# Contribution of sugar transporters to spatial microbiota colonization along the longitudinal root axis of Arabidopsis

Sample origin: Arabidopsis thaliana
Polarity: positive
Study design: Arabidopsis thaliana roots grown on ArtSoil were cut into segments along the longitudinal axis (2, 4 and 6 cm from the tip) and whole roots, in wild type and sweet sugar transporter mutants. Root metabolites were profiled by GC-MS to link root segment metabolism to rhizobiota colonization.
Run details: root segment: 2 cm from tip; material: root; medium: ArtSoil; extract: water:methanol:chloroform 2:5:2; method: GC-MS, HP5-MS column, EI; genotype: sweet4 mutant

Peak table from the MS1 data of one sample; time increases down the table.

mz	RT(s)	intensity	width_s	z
216.1	683	8.0e3	2	-
95.0	683	4.3e3	2	-
129.0	683	3.9e3	2	-
201.1	683	3.4e3	2	-
185.1	683	2.1e3	2	-
257.1	683	1.9e3	2	-
125.0	683	1.4e3	2	-
215.1	684	5.3e3	2	-
84.0	684	3.6e3	2	-
228.1	684	1.9e3	2	-
100.0	684	5.9e3	2	-
172.1	684	2.9e3	2	-
171.1	684	1.2e4	2	-
329.1	684	3.7e3	1	1
199.0	684	3.1e3	2	-
206.0	684	1.5e3	2	-
107.0	687	7.2e3	67	-
278.2	688	7.0e3	2	1
221.0	688	2.4e3	2	-
243.1	689	2.9e3	2	-
120.0	689	1.7e3	2	-
245.0	689	1.4e3	2	1
66.9	690	2.3e3	3	-
112.0	690	1.5e3	2	-
342.1	691	9.5e3	2	1
327.1	691	1.8e3	1	1
211.0	691	1.8e3	2	1
232.1	691	2.1e3	3	-
142.0	691	1.7e3	2	-
447.1	692	2.6e3	1	1
292.1	692	1.2e4	2	1
220.1	692	6.4e3	2	-
205.1	692	6.4e3	2	1
217.1	692	5.1e3	2	-
221.0	692	2.4e3	2	-
218.0	692	1.4e3	2	-
66.8	692	2.2e3	4	-
83.0	693	5.1e3	2	-
231.1	693	3.2e3	2	-
317.1	693	2.1e3	2	1
191.0	694	3.6e3	2	-
220.1	696	1.0e4	2	-
218.1	696	1.0e4	2	-
243.2	696	3.3e3	2	1
207.0	697	7.9e3	2	1
295.1	697	5.4e3	2	-
341.0	697	4.3e3	2	1
355.0	697	3.7e3	2	1
281.0	697	3.2e3	2	-
296.1	697	2.1e3	1	-
324.9	697	1.4e3	2	-
267.0	698	1.9e3	2	-
219.1	698	7.3e3	2	-
159.0	699	2.5e3	2	-
215.1	699	2.2e3	2	-
83.1	700	4.1e3	2	-
66.9	700	2.4e3	6	-
244.0	701	1.3e3	2	-
205.1	701	2.7e3	2	-
293.1	701	1.7e3	2	-
292.1	701	4.2e3	2	1
220.0	702	2.5e3	2	-
160.0	702	1.5e3	2	-
204.0	702	3.7e3	2	-
144.0	703	1.4e3	2	-
384.1	704	1.8e3	2	-
383.2	704	3.7e3	2	-
83.1	704	2.9e3	2	-
169.1	704	1.1e4	2	1
201.1	704	2.2e3	2	-
153.0	704	1.4e3	2	-
129.0	705	4.4e3	2	-
155.0	705	2.6e3	2	-
114.0	705	2.0e3	2	-
229.0	705	1.7e3	2	-
100.0	705	4.3e3	2	-
257.0	705	3.3e3	1	1
198.0	705	3.2e3	2	-
156.0	705	2.9e3	2	-
288.1	705	1.7e3	1	1
186.0	706	1.7e3	2	-
304.0	706	1.5e3	2	-
309.1	706	1.4e3	1	1
185.0	706	2.3e3	7	-
243.0	707	1.6e3	4	-
70.0	707	5.8e3	3	-
82.0	707	1.7e3	3	-
259.0	707	1.7e3	3	-
110.0	707	6.5e3	3	-
224.1	707	3.7e3	2	-
221.0	707	1.6e3	3	-
142.0	708	1.4e3	2	-
158.0	708	1.5e3	2	-
315.1	708	1.3e3	1	-
84.0	708	8.7e3	2	-
299.0	708	4.6e3	2	1
102.0	708	4.4e3	2	-
118.0	708	3.4e3	3	-
159.0	708	2.3e3	2	-
65.0	708	2.0e3	2	-
